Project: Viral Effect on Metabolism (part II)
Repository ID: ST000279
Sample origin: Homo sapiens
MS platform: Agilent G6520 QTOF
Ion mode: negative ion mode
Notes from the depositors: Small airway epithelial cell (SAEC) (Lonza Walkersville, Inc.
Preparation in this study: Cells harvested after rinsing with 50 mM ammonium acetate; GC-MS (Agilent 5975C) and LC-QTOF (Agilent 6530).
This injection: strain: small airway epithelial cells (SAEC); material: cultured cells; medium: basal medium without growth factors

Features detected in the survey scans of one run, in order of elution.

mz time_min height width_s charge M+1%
292.891 32.30 1.5e3 125 - -
444.974 32.30 1.2e3 18 - -
416.271 32.30 1.1e3 7 - -
186.974 32.30 1.1e3 19 - -
248.052 32.30 1.0e3 14 - -
263.101 32.30 1.0e3 7 - -
344.988 32.30 1.0e3 10 - -
605.997 32.30 9.8e2 48 - -
116.072 32.33 1.2e3 29 - -
352.852 32.33 7.7e2 28 - -
235.043 32.33 7.5e2 12 - -
341.029 32.35 1.3e3 86 - -
194.905 32.35 1.2e3 38 - -
269.249 32.35 1.0e3 33 - -
391.236 32.36 8.5e2 24 - -
287.103 32.38 8.7e2 9 - -
165.021 32.40 1.6e3 81 - -
334.144 32.40 9.4e2 33 - -
112.985 32.40 8.9e2 173 - -
195.035 32.40 8.7e2 15 - -
205.160 32.41 8.0e2 29 - -
276.046 32.41 7.8e2 28 - -
394.975 32.43 1.7e3 78 - -
286.098 32.43 1.5e3 10 - -
311.170 32.45 1.2e3 7 - -
234.047 32.45 1.0e3 12 - -
444.972 32.48 1.4e3 51 - -
344.993 32.48 1.1e3 8 - -
365.109 32.48 1.1e3 177 - -
183.009 32.48 9.2e2 24 - -
432.267 32.48 8.0e2 11 - -
327.016 32.50 1.4e3 48 - -
156.948 32.51 9.5e2 18 - -
307.010 32.53 1.2e3 50 - -
630.957 32.53 7.8e2 54 - -
220.065 32.55 1.2e3 55 - -
288.909 32.55 1.0e3 32 - -
263.101 32.55 8.8e2 22 - -
194.987 32.55 8.0e2 7 - -
307.015 32.58 1.2e3 39 - -
